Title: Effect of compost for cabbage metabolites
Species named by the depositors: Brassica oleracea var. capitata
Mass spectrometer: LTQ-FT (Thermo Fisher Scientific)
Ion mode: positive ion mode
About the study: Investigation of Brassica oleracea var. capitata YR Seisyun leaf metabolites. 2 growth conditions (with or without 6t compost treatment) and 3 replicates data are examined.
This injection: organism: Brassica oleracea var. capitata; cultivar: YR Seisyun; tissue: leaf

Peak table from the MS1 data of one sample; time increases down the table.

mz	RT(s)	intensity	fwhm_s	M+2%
482.089	892	2.2e5	11	9
810.916	904	1.6e5	405	-
610.283	904	1.4e5	604	-
220.118	906	6.2e4	10	-
235.180	908	2.2e5	19	-
380.032	908	1.1e5	137	16
354.075	912	6.4e4	10	62
354.078	914	3.5e5	10	11
354.070	914	6.0e4	10	-
235.180	930	2.1e5	14	-
235.180	935	2.2e5	14	-
609.256	946	6.8e4	422	-
392.148	966	7.3e4	12	-
1118.721	974	1.2e5	242	-
448.193	989	1.2e5	9	-
380.032	993	1.2e5	35	-
355.102	995	1.1e6	13	2
236.184	995	5.4e4	20	-
355.099	997	1.8e5	13	13
726.224	997	1.6e5	9	9
355.094	997	1.5e5	13	-
372.129	997	7.9e4	13	-
378.035	1002	3.7e5	629	5
235.180	1007	2.7e5	69	-
609.280	1012	4.7e5	606	-
810.415	1012	1.9e5	405	-
1123.677	1014	5.1e4	22	29
235.180	1021	2.5e5	18	-
246.124	1024	9.3e4	11	-
205.096	1024	5.4e4	12	-
205.097	1026	2.3e5	11	-
670.184	1026	1.6e5	11	-
857.248	1026	6.9e4	7	-
653.158	1028	6.5e5	9	8
1021.263	1028	1.1e5	10	-
1118.245	1028	5.2e4	10	-
369.107	1030	2.6e5	16	-
369.102	1030	2.3e5	14	21
817.156	1030	1.4e5	12	-
817.130	1030	1.4e5	12	-
369.115	1030	1.1e5	16	23
466.088	1030	7.4e4	21	-
1101.220	1030	6.0e4	10	-
817.194	1030	5.2e4	12	-
369.111	1031	1.5e6	14	3
817.173	1031	8.7e5	12	10
449.068	1031	3.0e5	14	9
914.156	1031	2.7e5	12	15
1101.696	1031	2.6e5	18	22
834.200	1031	1.6e5	16	16
897.130	1031	1.4e5	12	-
1265.234	1031	1.3e5	10	26
1185.277	1031	7.3e4	10	-
466.095	1034	1.1e6	20	9
931.183	1034	1.3e5	18	21
483.121	1036	1.9e5	25	-
1057.342	1036	7.0e4	18	-
235.180	1038	2.1e5	8	-
380.032	1038	1.1e5	8	-
235.180	1051	2.7e5	27	-
566.207	1053	2.5e5	10	-
351.166	1055	6.6e4	6	-
319.151	1060	6.4e4	8	-
434.201	1063	7.6e4	8	-
1123.677	1063	5.6e4	77	-
399.165	1065	6.5e4	8	-
380.032	1083	1.2e5	60	-
386.050	1093	2.6e5	10	-
356.134	1099	5.2e4	7	-
339.111	1099	5.0e4	11	-
339.107	1101	5.6e5	11	-
339.104	1101	1.1e5	11	-
339.100	1101	8.5e4	11	-
235.180	1102	3.0e5	51	-
355.102	1102	1.3e5	12	-
318.156	1106	7.5e5	9	-
318.153	1106	1.4e5	9	-
318.149	1106	1.3e5	9	-
355.102	1111	7.1e4	10	-
406.164	1111	5.1e4	11	-
700.281	1117	2.5e5	10	-
399.121	1119	3.4e5	9	7
399.122	1123	6.4e5	7	4
496.105	1123	5.4e5	13	13
877.194	1123	1.3e5	9	-
479.078	1123	1.1e5	12	-
513.132	1123	9.1e4	13	-
974.176	1123	7.7e4	9	-
378.035	1126	4.4e5	121	-
380.032	1126	1.3e5	101	-
470.105	1132	6.7e4	7	-
457.127	1135	1.1e5	10	-
369.118	1135	1.0e5	10	-
387.128	1135	8.5e4	8	-
235.180	1137	2.9e5	12	-
613.126	1137	1.3e5	8	-
487.192	1140	6.1e4	8	-
633.202	1146	2.4e5	7	-
874.297	1146	9.4e4	7	-
663.213	1149	1.2e5	9	-
538.191	1158	5.9e4	7	-
404.155	1160	3.2e5	12	-
790.276	1160	1.3e5	9	-
404.151	1160	5.2e4	9	-
556.105	1162	5.3e5	7	7
225.076	1162	7.5e4	7	-
236.184	1162	6.5e4	93	-
387.201	1168	2.4e5	9	-
387.197	1168	5.2e4	9	-
379.038	1170	6.3e4	119	-
235.180	1172	2.9e5	8	-
236.184	1182	6.1e4	12	-
235.180	1192	2.9e5	20	-
236.184	1198	6.4e4	20	-
235.180	1216	3.0e5	14	-
235.180	1221	3.0e5	10	-
772.266	1226	1.0e5	8	-
251.085	1228	1.3e5	7	-
455.108	1230	5.3e4	7	-
399.121	1232	8.4e4	9	-
496.105	1232	5.8e4	12	-
235.180	1234	3.0e5	9	-
418.023	1246	9.7e4	7	-
235.180	1252	3.2e5	39	-
437.149	1260	4.6e5	7	-
437.144	1260	6.0e4	14	-
839.261	1263	1.8e5	8	-
1080.355	1263	1.0e5	8	-
869.271	1266	1.0e5	10	-
1110.365	1266	5.4e4	9	-
469.353	1274	5.5e4	52	-
236.184	1275	6.9e4	44	-
380.032	1277	1.3e5	96	-
348.166	1298	7.6e4	6	-
235.180	1303	3.4e5	26	-
379.038	1308	6.4e4	143	-
235.180	1322	3.3e5	11	-
235.176	1322	5.8e4	37	-
697.233	1347	7.9e4	9	-
380.032	1354	1.3e5	118	-
469.353	1354	5.6e4	92	-
379.038	1356	6.6e4	83	-
236.184	1359	7.3e4	20	-
496.131	1361	3.7e5	8	11
469.121	1361	7.0e4	9	-
323.123	1375	4.4e5	11	-
628.213	1375	2.0e5	11	-
914.370	1375	1.0e5	14	10
323.121	1375	9.5e4	13	-
323.117	1375	6.7e4	13	-
306.097	1377	3.9e5	13	-
306.095	1377	9.5e4	9	-
611.187	1377	8.4e4	9	-
306.091	1377	6.6e4	11	-
394.113	1377	6.3e4	11	-
411.139	1377	5.8e4	8	-
235.181	1379	3.2e5	8	-
378.035	1385	4.3e5	237	-
376.029	1385	7.3e4	366	-
494.116	1387	8.3e4	9	-
235.181	1389	3.2e5	7	-
531.170	1398	1.5e6	11	3
772.266	1398	6.9e5	10	10
772.227	1398	1.2e5	11	-
772.250	1398	1.0e5	11	14
1061.334	1398	7.2e4	7	-
391.045	1404	1.0e5	8	-
501.160	1418	3.3e5	8	-
742.255	1418	2.4e5	10	11
469.353	1428	5.5e4	56	-
235.180	1430	3.5e5	105	-
380.032	1430	1.3e5	10	17
236.184	1440	7.5e4	46	-
266.232	1452	5.0e4	118	-
457.206	1454	5.3e4	7	-
903.292	1458	5.8e4	9	-
811.418	1466	1.0e5	1549	-
501.093	1470	5.7e4	9	-
235.180	1472	3.6e5	17	-
235.176	1472	6.0e4	16	-
469.353	1472	6.0e4	48	-
236.184	1501	6.7e4	24	-
378.035	1508	4.7e5	113	-
235.180	1508	3.4e5	9	-
737.228	1511	1.2e6	9	10
737.193	1511	1.8e5	9	8
978.323	1513	2.7e5	12	17
737.213	1513	8.7e4	9	-
236.184	1517	7.1e4	31	-
619.276	1524	7.6e4	9	-
235.180	1528	3.5e5	23	-
707.218	1531	4.9e5	11	6
707.186	1531	6.6e4	11	-
948.313	1534	1.5e5	11	16
380.032	1534	1.4e5	107	-
737.228	1536	8.1e4	19	-
469.353	1538	5.5e4	32	-
236.184	1544	7.6e4	32	-
235.176	1544	6.1e4	46	-
235.180	1554	3.5e5	23	-
